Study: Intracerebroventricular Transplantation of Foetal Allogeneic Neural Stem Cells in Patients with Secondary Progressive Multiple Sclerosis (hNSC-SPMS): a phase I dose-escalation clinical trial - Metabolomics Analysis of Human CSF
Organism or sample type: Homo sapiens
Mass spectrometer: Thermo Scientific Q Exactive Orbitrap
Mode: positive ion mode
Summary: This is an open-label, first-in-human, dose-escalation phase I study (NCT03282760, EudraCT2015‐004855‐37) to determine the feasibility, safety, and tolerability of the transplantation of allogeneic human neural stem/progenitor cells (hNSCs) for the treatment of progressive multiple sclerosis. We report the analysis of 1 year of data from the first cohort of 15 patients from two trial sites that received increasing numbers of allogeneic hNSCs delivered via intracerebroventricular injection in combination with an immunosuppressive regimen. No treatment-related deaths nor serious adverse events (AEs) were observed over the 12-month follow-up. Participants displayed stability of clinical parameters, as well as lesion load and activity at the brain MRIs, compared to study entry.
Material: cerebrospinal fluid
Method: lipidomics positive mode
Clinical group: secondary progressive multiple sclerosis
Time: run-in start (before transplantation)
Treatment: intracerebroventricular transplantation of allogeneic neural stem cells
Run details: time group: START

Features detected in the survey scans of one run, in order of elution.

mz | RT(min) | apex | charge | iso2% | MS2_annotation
225.0428 | 1.20 | 1.6e7 | - | - |
341.1085 | 1.20 | 1.1e7 | 1 | 12 |
355.0696 | 1.20 | 1.0e7 | 1 | 16 |
224.0626 | 1.20 | 8.0e6 | 1 | 7 |
209.1023 | 1.20 | 7.6e6 | 1 | 7 |
300.0611 | 1.20 | 7.0e6 | - | - |
322.0775 | 1.20 | 6.5e6 | - | - |
227.0220 | 1.20 | 6.4e6 | - | - |
248.0587 | 1.20 | 5.1e6 | - | - |
149.0448 | 1.20 | 4.7e6 | 1 | 7 |
301.0582 | 1.20 | 4.7e6 | - | - |
427.0674 | 1.20 | 4.4e6 | 1 | 25 |
167.0554 | 1.20 | 4.0e6 | - | - |
283.1210 | 1.20 | 3.6e6 | - | - |
282.0499 | 1.20 | 3.5e6 | - | - |
229.0013 | 1.20 | 3.5e6 | - | - |
250.0380 | 1.20 | 3.4e6 | - | - |
211.0816 | 1.20 | 3.0e6 | 1 | - |
190.0713 | 1.20 | 2.8e6 | - | - |
151.0241 | 1.20 | 2.8e6 | - | - |
283.0476 | 1.20 | 2.4e6 | - | - |
191.0917 | 1.20 | 2.2e6 | 1 | 7 |
315.0928 | 1.20 | 2.1e6 | - | - |
226.0418 | 1.20 | 2.0e6 | 1 | 6 |
169.0346 | 1.20 | 1.9e6 | - | - |
252.0173 | 1.20 | 1.9e6 | - | - |
283.0304 | 1.20 | 1.8e6 | - | - |
264.0901 | 1.20 | 1.8e6 | - | - |
207.0316 | 1.20 | 1.8e6 | - | - |
285.1003 | 1.20 | 1.7e6 | - | - |
227.0395 | 1.20 | 1.6e6 | - | - |
192.0506 | 1.20 | 1.6e6 | - | - |
406.1381 | 1.20 | 1.3e6 | 1 | 15 |
323.0767 | 1.20 | 1.3e6 | - | - |
287.0796 | 1.20 | 1.3e6 | - | - |
269.0690 | 1.20 | 1.2e6 | - | - |
251.1492 | 1.20 | 1.0e6 | - | - |
332.1193 | 1.20 | 9.8e5 | - | - |
267.0897 | 1.20 | 9.4e5 | - | - |
324.0740 | 1.20 | 9.1e5 | - | - |
228.0210 | 1.20 | 8.3e5 | 1 | - |
289.0589 | 1.20 | 7.5e5 | - | - |
193.0711 | 1.20 | 7.3e5 | - | - |
434.1694 | 1.20 | 7.0e5 | 1 | 17 |
338.1087 | 1.20 | 6.9e5 | - | - |
271.0482 | 1.20 | 6.7e5 | - | - |
210.1018 | 1.20 | 6.5e5 | 1 | - |
249.0574 | 1.20 | 6.4e5 | - | - |
302.0571 | 1.20 | 6.2e5 | 1 | - |
229.0189 | 1.20 | 6.0e5 | - | - |
250.0556 | 1.20 | 5.3e5 | - | - |
210.9907 | 1.20 | 5.1e5 | - | - |
150.0444 | 1.20 | 5.0e5 | - | - |
284.1208 | 1.20 | 4.9e5 | - | - |
230.0005 | 1.20 | 4.8e5 | - | - |
359.1190 | 1.20 | 4.7e5 | 1 | - |
266.0692 | 1.20 | 4.6e5 | - | - |
268.9781 | 1.20 | 4.4e5 | - | - |
174.0401 | 1.20 | 4.3e5 | - | - |
168.0549 | 1.20 | 4.3e5 | - | - |
251.0368 | 1.20 | 4.2e5 | - | - |
171.0139 | 1.20 | 4.1e5 | - | - |
471.1021 | 1.20 | 4.1e5 | 1 | 39 |
285.1173 | 1.20 | 4.0e5 | - | - |
285.0096 | 1.20 | 3.9e5 | - | - |
433.0755 | 1.20 | 3.9e5 | - | - |
316.0922 | 1.20 | 3.7e5 | - | - |
252.0348 | 1.20 | 3.7e5 | - | - |
230.9806 | 1.20 | 3.5e5 | - | - |
284.0473 | 1.20 | 3.4e5 | - | - |
284.0292 | 1.20 | 3.4e5 | - | - |
420.1537 | 1.20 | 3.2e5 | 1 | 22 |
213.0609 | 1.20 | 3.1e5 | - | - |
179.8768 | 1.20 | 3.0e5 | - | - |
375.0947 | 1.20 | 3.0e5 | - | - |
152.0236 | 1.20 | 2.9e5 | - | - |
331.1056 | 1.20 | 2.8e5 | - | - |
230.9982 | 1.20 | 2.8e5 | - | - |
266.9977 | 1.20 | 2.8e5 | - | - |
357.1396 | 1.20 | 2.7e5 | - | - |
317.0895 | 1.20 | 2.7e5 | - | - |
169.0522 | 1.20 | 2.7e5 | - | - |
391.0906 | 1.23 | 1.1e6 | 1 | 18 |
359.0282 | 1.23 | 4.8e5 | 1 | 18 |
355.2841 | 1.25 | 1.2e6 | 1 | - |
408.1174 | 1.25 | 9.6e5 | 1 | 19 |
395.2766 | 1.25 | 6.8e5 | 1 | - |
435.0550 | 1.25 | 2.9e5 | - | - |
433.1378 | 1.25 | 2.9e5 | 1 | - |
184.0818 | 1.35 | 1.5e6 | - | - |
325.2347 | 1.48 | 7.3e5 | - | - |
405.1064 | 1.48 | 3.5e5 | - | - |
285.2423 | 1.48 | 3.0e5 | - | - |
251.0030 | 1.54 | 3.2e5 | - | - |
371.1009 | 1.56 | 1.1e8 | 1 | 18 |
297.0822 | 1.56 | 1.0e8 | 1 | 14 |
463.1301 | 1.56 | 9.0e7 | 1 | 25 | C23H22F3N2O3S+
223.0635 | 1.56 | 8.8e7 | 1 | 11 |
445.1196 | 1.56 | 6.1e7 | 1 | 24 |
299.0615 | 1.56 | 4.8e7 | - | - |
355.0696 | 1.56 | 2.7e7 | 1 | 17 |
485.1122 | 1.56 | 2.1e7 | 1 | 25 |
480.1567 | 1.56 | 2.0e7 | 1 | 23 |
209.1023 | 1.56 | 1.3e7 | 1 | 8 |
224.0625 | 1.56 | 1.1e7 | 1 | 6 |
300.0609 | 1.56 | 9.4e6 | - | - |
149.0448 | 1.56 | 9.1e6 | 1 | 6 |
429.0884 | 1.56 | 9.1e6 | 1 | 22 |
322.0775 | 1.56 | 8.4e6 | - | - |
167.0553 | 1.56 | 7.8e6 | 1 | 7 |
301.0581 | 1.56 | 6.3e6 | - | - |
282.0498 | 1.56 | 5.3e6 | - | - |
191.0916 | 1.56 | 5.1e6 | 1 | 7 |
283.1210 | 1.56 | 4.9e6 | - | - |
190.0713 | 1.56 | 4.7e6 | 1 | 7 |
501.0860 | 1.56 | 4.4e6 | 1 | 31 |
241.0739 | 1.56 | 2.7e6 | - | - |
207.0315 | 1.56 | 2.6e6 | 1 | 8 |
283.0304 | 1.56 | 2.5e6 | - | - |
251.1491 | 1.56 | 2.2e6 | 1 | 8 |
521.1834 | 1.56 | 1.9e6 | 1 | 30 |
467.1238 | 1.56 | 1.9e6 | 1 | - |
264.0900 | 1.56 | 1.8e6 | - | - |
508.1883 | 1.56 | 1.8e6 | 1 | 20 |
323.0767 | 1.56 | 1.7e6 | - | - |
324.0739 | 1.56 | 1.2e6 | 1 | - |
449.1142 | 1.56 | 1.2e6 | 1 | - |
375.0941 | 1.56 | 1.2e6 | 1 | - |
338.1087 | 1.56 | 1.1e6 | 1 | 16 |
150.0444 | 1.56 | 1.0e6 | - | - |
302.0572 | 1.56 | 9.7e5 | 1 | - |
168.0549 | 1.56 | 8.9e5 | - | - |
462.1463 | 1.56 | 8.2e5 | - | - |
266.9979 | 1.56 | 7.0e5 | - | - |
268.9781 | 1.56 | 6.5e5 | - | - |
494.1723 | 1.56 | 6.3e5 | - | - |
284.1207 | 1.56 | 6.0e5 | 1 | - |
357.1397 | 1.56 | 5.4e5 | 1 | - |
210.9907 | 1.56 | 5.2e5 | - | - |
179.8767 | 1.56 | 5.1e5 | - | - |
192.0912 | 1.56 | 4.9e5 | 1 | - |
285.1173 | 1.56 | 4.6e5 | - | - |
507.0954 | 1.56 | 4.2e5 | 1 | 25 |
417.1230 | 1.56 | 3.9e5 | 1 | - |
489.1063 | 1.56 | 3.9e5 | - | - |
208.0313 | 1.56 | 3.7e5 | - | - |
147.0658 | 1.56 | 3.6e5 | - | - |
252.0348 | 1.56 | 3.1e5 | - | - |
303.0547 | 1.56 | 3.1e5 | - | - |
343.0895 | 1.56 | 3.0e5 | - | - |
243.0710 | 1.56 | 2.9e5 | - | - |
192.9794 | 1.56 | 2.9e5 | - | - |
489.1452 | 1.56 | 2.8e5 | 1 | - |
287.0966 | 1.56 | 2.7e5 | - | - |
281.0507 | 1.58 | 2.9e7 | - | - |
225.0428 | 1.58 | 1.8e7 | - | - |
341.1085 | 1.58 | 1.5e7 | 1 | 12 |
227.0219 | 1.58 | 6.2e6 | - | - |
248.0587 | 1.58 | 5.3e6 | 1 | 10 |
211.0815 | 1.58 | 3.7e6 | 1 | 6 |
283.0475 | 1.58 | 3.7e6 | 1 | 5 |
151.0241 | 1.58 | 3.6e6 | 1 | 7 |
229.0013 | 1.58 | 3.4e6 | 1 | 9 |
250.0380 | 1.58 | 3.0e6 | - | - |
226.0418 | 1.58 | 2.5e6 | 1 | 6 |
169.0346 | 1.58 | 2.5e6 | 1 | 7 |
285.1002 | 1.58 | 2.0e6 | - | - |
192.0505 | 1.58 | 1.8e6 | 1 | 7 |
227.0395 | 1.58 | 1.7e6 | - | - |
252.0172 | 1.58 | 1.7e6 | - | - |
287.0795 | 1.58 | 1.5e6 | - | - |
210.1018 | 1.58 | 1.2e6 | 1 | - |
269.0690 | 1.58 | 1.1e6 | - | - |
193.0710 | 1.58 | 9.6e5 | 1 | - |
228.0211 | 1.58 | 9.2e5 | 1 | 9 |
267.0897 | 1.58 | 9.0e5 | - | - |
289.0588 | 1.58 | 7.5e5 | - | - |
229.0189 | 1.58 | 6.5e5 | - | - |
249.0575 | 1.58 | 6.4e5 | 1 | - |
271.0482 | 1.58 | 6.2e5 | - | - |
285.0095 | 1.58 | 5.9e5 | - | - |
174.0401 | 1.58 | 5.7e5 | - | - |
230.0005 | 1.58 | 5.2e5 | 1 | - |
171.0139 | 1.58 | 4.5e5 | - | - |
284.0291 | 1.58 | 4.4e5 | - | - |
251.0368 | 1.58 | 4.2e5 | - | - |
213.0608 | 1.58 | 4.0e5 | - | - |
230.9807 | 1.58 | 3.7e5 | - | - |
267.0343 | 1.58 | 3.5e5 | - | - |
153.0033 | 1.58 | 3.5e5 | - | - |
212.0806 | 1.58 | 3.3e5 | - | - |
285.0269 | 1.58 | 3.0e5 | - | - |
170.0342 | 1.58 | 2.9e5 | - | - |
389.1114 | 1.60 | 3.3e7 | 1 | 18 |
411.0934 | 1.60 | 1.5e7 | 1 | 17 |
427.0675 | 1.60 | 2.1e6 | 1 | - |
406.1380 | 1.60 | 1.3e6 | 1 | 16 |
253.1284 | 1.60 | 5.6e5 | 1 | - |
359.1190 | 1.60 | 5.3e5 | 1 | - |
434.1694 | 1.60 | 5.1e5 | 1 | 16 |
152.0236 | 1.60 | 4.0e5 | - | - |
266.0692 | 1.60 | 4.0e5 | - | - |
471.1020 | 1.60 | 3.9e5 | 1 | 41 |
393.1053 | 1.60 | 3.9e5 | - | - |
237.0792 | 1.62 | 1.2e6 | - | - |
403.1272 | 1.62 | 1.0e6 | 1 | 15 |
420.1535 | 1.62 | 3.9e5 | 1 | - |
373.0797 | 1.62 | 3.4e5 | 1 | - |
408.1174 | 1.64 | 1.3e6 | 1 | 22 |
391.0908 | 1.64 | 1.2e6 | 1 | 13 |
359.0283 | 1.64 | 6.7e5 | 1 | - |
395.2764 | 1.64 | 5.5e5 | 1 | - |
433.1379 | 1.64 | 4.3e5 | 1 | - |
425.1091 | 1.64 | 3.8e5 | 1 | - |
355.2840 | 1.66 | 1.3e6 | 1 | - |
558.1342 | 1.72 | 1.1e6 | - | - |
630.1728 | 1.72 | 4.3e5 | 1 | 40 |
671.1992 | 1.72 | 3.9e5 | 1 | 48 |
353.2662 | 1.79 | 1.1e6 | - | - |
313.2731 | 1.79 | 6.4e5 | 1 | - |
331.2836 | 1.79 | 3.3e5 | - | - |
654.3308 | 1.81 | 1.7e6 | - | - |
637.3043 | 1.81 | 1.5e6 | - | - |
371.1009 | 1.83 | 2.7e8 | 1 | 19 |
554.1754 | 1.83 | 1.6e8 | 1 | 34 |
355.0695 | 1.83 | 4.7e7 | 1 | 17 |
537.1490 | 1.83 | 3.7e7 | 1 | 29 |
519.1385 | 1.83 | 1.8e7 | 1 | 31 |
559.1309 | 1.83 | 1.3e7 | 1 | 31 |
595.2017 | 1.83 | 1.0e7 | 1 | 33 |
315.0926 | 1.83 | 4.2e6 | 1 | 15 |
575.1046 | 1.83 | 3.2e6 | 1 | 40 |
375.0934 | 1.83 | 2.8e6 | 1 | - |
503.1070 | 1.83 | 2.7e6 | 1 | - |
224.0672 | 1.83 | 1.6e6 | - | - |
582.2065 | 1.83 | 1.6e6 | 1 | - |
266.9979 | 1.83 | 7.8e5 | - | - |
568.1915 | 1.83 | 6.2e5 | 1 | 30 |
359.0624 | 1.83 | 5.2e5 | 1 | - |
341.0528 | 1.83 | 4.4e5 | - | - |
560.1699 | 1.83 | 4.2e5 | - | - |
125.1002 | 1.83 | 4.0e5 | - | - |
581.1141 | 1.83 | 3.6e5 | - | - |
618.1008 | 1.85 | 1.1e6 | 1 | 34 |
285.2422 | 1.89 | 3.2e5 | - | - |
325.2351 | 1.89 | 3.0e5 | - | - |
405.1064 | 1.89 | 2.8e5 | - | - |
252.0172 | 1.91 | 1.1e6 | - | - |
338.1087 | 1.91 | 1.0e6 | 1 | 14 |
373.0794 | 1.91 | 6.1e5 | - | - |
285.1174 | 1.91 | 6.0e5 | - | - |
271.0482 | 1.91 | 5.3e5 | - | - |
208.0315 | 1.91 | 4.1e5 | - | - |
267.0346 | 1.91 | 2.9e5 | - | - |
213.0609 | 1.91 | 2.9e5 | - | - |
343.0891 | 1.91 | 2.9e5 | - | - |
297.0823 | 1.93 | 7.9e7 | - | - |
463.1302 | 1.93 | 7.8e7 | 1 | 24 | C23H22F3N2O3S+
223.0634 | 1.93 | 7.3e7 | - | - |
445.1197 | 1.93 | 6.9e7 | 1 | 24 |
299.0616 | 1.93 | 3.8e7 | - | - |
281.0507 | 1.93 | 2.2e7 | - | - |
298.0820 | 1.93 | 1.6e7 | - | - |
485.1123 | 1.93 | 1.5e7 | 1 | 24 |
341.1085 | 1.93 | 1.4e7 | 1 | 12 |
225.0427 | 1.93 | 1.3e7 | - | - |
209.1023 | 1.93 | 1.1e7 | 1 | 6 |
299.0787 | 1.93 | 1.1e7 | 1 | 5 |
429.0885 | 1.93 | 1.0e7 | 1 | 22 |
224.0627 | 1.93 | 9.3e6 | 1 | 7 |
225.0602 | 1.93 | 7.7e6 | 1 | 3 |
300.0607 | 1.93 | 7.0e6 | - | - |
322.0775 | 1.93 | 6.1e6 | - | - |
149.0448 | 1.93 | 6.1e6 | 1 | 8 |
167.0554 | 1.93 | 5.5e6 | 1 | 7 |
301.0581 | 1.93 | 4.8e6 | - | - |
283.1209 | 1.93 | 4.7e6 | - | - |
191.0917 | 1.93 | 4.6e6 | 1 | 7 |
494.1724 | 1.93 | 4.5e6 | 1 | 24 |
227.0219 | 1.93 | 4.3e6 | - | - |
282.0499 | 1.93 | 4.1e6 | 1 | 9 |
248.0587 | 1.93 | 3.6e6 | - | - |
283.0475 | 1.93 | 3.1e6 | - | - |
190.0713 | 1.93 | 3.0e6 | 1 | 6 |
501.0861 | 1.93 | 2.8e6 | 1 | 30 |
211.0815 | 1.93 | 2.5e6 | 1 | 7 |
229.0013 | 1.93 | 2.4e6 | - | - |
207.0318 | 1.93 | 2.4e6 | 1 | 9 |
251.1491 | 1.93 | 2.3e6 | 1 | 8 |
151.0241 | 1.93 | 2.2e6 | - | - |
226.0419 | 1.93 | 2.0e6 | 1 | 7 |
250.0380 | 1.93 | 2.0e6 | - | - |
477.1461 | 1.93 | 1.8e6 | 1 | - |
283.0304 | 1.93 | 1.8e6 | - | - |
467.1244 | 1.93 | 1.7e6 | 1 | 4 |
169.0346 | 1.93 | 1.6e6 | - | - |
521.1833 | 1.93 | 1.5e6 | 1 | 48 |
237.0791 | 1.93 | 1.5e6 | - | - |
264.0900 | 1.93 | 1.4e6 | - | - |
227.0395 | 1.93 | 1.3e6 | - | - |
323.0767 | 1.93 | 1.3e6 | - | - |
508.1887 | 1.93 | 1.2e6 | 1 | - |
287.0795 | 1.93 | 1.1e6 | - | - |
210.1017 | 1.93 | 1.1e6 | 1 | - |
192.0506 | 1.93 | 9.8e5 | - | - |
462.1465 | 1.93 | 7.6e5 | - | - |
269.0690 | 1.93 | 7.5e5 | - | - |
324.0740 | 1.93 | 7.4e5 | 1 | - |
267.0896 | 1.93 | 7.4e5 | - | - |
193.0710 | 1.93 | 7.3e5 | - | - |
302.0571 | 1.93 | 6.8e5 | - | - |
228.0211 | 1.93 | 6.5e5 | 1 | - |
540.1237 | 1.93 | 6.1e5 | 1 | 31 |
168.0549 | 1.93 | 6.0e5 | - | - |
150.0443 | 1.93 | 5.9e5 | - | - |
289.0587 | 1.93 | 5.6e5 | - | - |
268.9781 | 1.93 | 5.6e5 | - | - |
357.1399 | 1.93 | 5.4e5 | 1 | - |
285.0095 | 1.93 | 5.2e5 | - | - |
253.1284 | 1.93 | 4.5e5 | - | - |
192.0912 | 1.93 | 4.4e5 | - | - |
229.0188 | 1.93 | 4.4e5 | - | - |
249.0574 | 1.93 | 4.3e5 | 1 | - |
179.8768 | 1.93 | 4.0e5 | - | - |
210.9907 | 1.93 | 3.9e5 | - | - |
250.0556 | 1.93 | 3.9e5 | - | - |
230.0006 | 1.93 | 3.8e5 | - | - |
489.1069 | 1.93 | 3.5e5 | 1 | - |
266.0692 | 1.93 | 3.3e5 | - | - |
284.0290 | 1.93 | 3.2e5 | - | - |
174.0401 | 1.93 | 3.2e5 | - | - |
230.9806 | 1.93 | 2.8e5 | - | - |
704.1894 | 1.95 | 4.0e5 | 1 | 52 |
480.1569 | 1.97 | 3.2e7 | 1 | 24 |
484.1516 | 1.97 | 7.4e5 | - | - |
545.1206 | 1.97 | 7.0e5 | 1 | 34 |
341.0170 | 1.97 | 6.7e5 | 1 | 13 |
489.1457 | 1.97 | 6.3e5 | 1 | 23 |
391.0905 | 1.97 | 4.2e5 | - | - |
505.1771 | 1.99 | 5.6e6 | 1 | 23 |
415.0364 | 1.99 | 3.4e6 | 1 | 22 |
359.0284 | 1.99 | 1.2e6 | - | - |
507.0951 | 1.99 | 1.1e6 | 1 | 18 |
431.0679 | 1.99 | 8.4e5 | 1 | 19 |
486.1447 | 1.99 | 5.4e5 | 1 | - |
547.2242 | 1.99 | 5.3e5 | 1 | 34 |
433.1378 | 1.99 | 4.1e5 | 1 | - |
487.1666 | 1.99 | 3.9e5 | - | - |
326.9642 | 1.99 | 2.9e5 | - | - |
403.1269 | 2.01 | 1.2e6 | 1 | 17 |
690.1401 | 2.01 | 1.2e6 | 1 | 50 |
425.1094 | 2.01 | 3.7e5 | - | - |
628.1941 | 2.05 | 1.2e8 | 1 | 43 |
669.2204 | 2.05 | 1.2e7 | 1 | 41 |
633.1492 | 2.05 | 5.3e6 | 1 | 39 |
611.1678 | 2.05 | 5.3e6 | 1 | 37 |
593.1573 | 2.05 | 3.6e6 | 1 | 35 |
241.0740 | 2.05 | 2.9e6 | - | - |
649.1232 | 2.05 | 1.6e6 | 1 | 52 |
673.2171 | 2.05 | 8.0e5 | 1 | - |
390.1109 | 2.05 | 6.6e5 | - | - |
577.1260 | 2.05 | 4.8e5 | - | - |
657.2251 | 2.05 | 4.4e5 | - | - |
658.2241 | 2.05 | 3.5e5 | 1 | - |
242.0729 | 2.05 | 3.5e5 | - | - |
243.0709 | 2.05 | 2.8e5 | - | - |
558.1355 | 2.09 | 1.2e6 | - | - |
614.1430 | 2.13 | 1.0e6 | 1 | 29 |
149.0232 | 2.13 | 9.3e5 | - | - |
695.3574 | 2.13 | 4.6e5 | 1 | - |
568.1911 | 2.15 | 1.0e7 | 1 | 32 |
654.3311 | 2.15 | 1.6e6 | 1 | 9 |
637.3046 | 2.15 | 1.6e6 | 1 | - |
554.1755 | 2.17 | 1.6e8 | 1 | 35 |
372.1014 | 2.17 | 9.0e7 | - | - |
373.0978 | 2.17 | 4.8e7 | 1 | 6 |
537.1492 | 2.17 | 3.9e7 | 1 | 31 |
519.1386 | 2.17 | 2.1e7 | 1 | 30 |
559.1311 | 2.17 | 1.2e7 | 1 | 29 |
595.2019 | 2.17 | 1.1e7 | 1 | 32 |
315.0927 | 2.17 | 4.6e6 | - | - |
415.1270 | 2.17 | 4.6e6 | 1 | 15 |
575.1047 | 2.17 | 3.2e6 | 1 | 30 |
503.1072 | 2.17 | 2.5e6 | 1 | 31 |
582.2067 | 2.17 | 1.5e6 | 1 | 38 |
316.0921 | 2.17 | 8.5e5 | - | - |
523.1329 | 2.17 | 6.6e5 | 1 | - |
341.0530 | 2.17 | 5.6e5 | 1 | 20 |
370.9046 | 2.17 | 3.7e5 | - | - |
281.0426 | 2.17 | 2.7e5 | - | - |
630.1726 | 2.19 | 4.4e6 | 1 | 45 |
523.0973 | 2.19 | 1.4e6 | 1 | 32 |
595.1365 | 2.19 | 1.4e6 | 1 | 35 |
635.1276 | 2.19 | 8.4e5 | 1 | 41 |
147.0657 | 2.19 | 6.3e5 | - | - |
317.0891 | 2.19 | 5.5e5 | - | - |
583.1540 | 2.19 | 5.4e5 | 1 | - |
579.1033 | 2.19 | 4.1e5 | 1 | - |
475.0023 | 2.19 | 3.6e5 | 1 | 20 |
581.1141 | 2.19 | 3.2e5 | 1 | 34 |
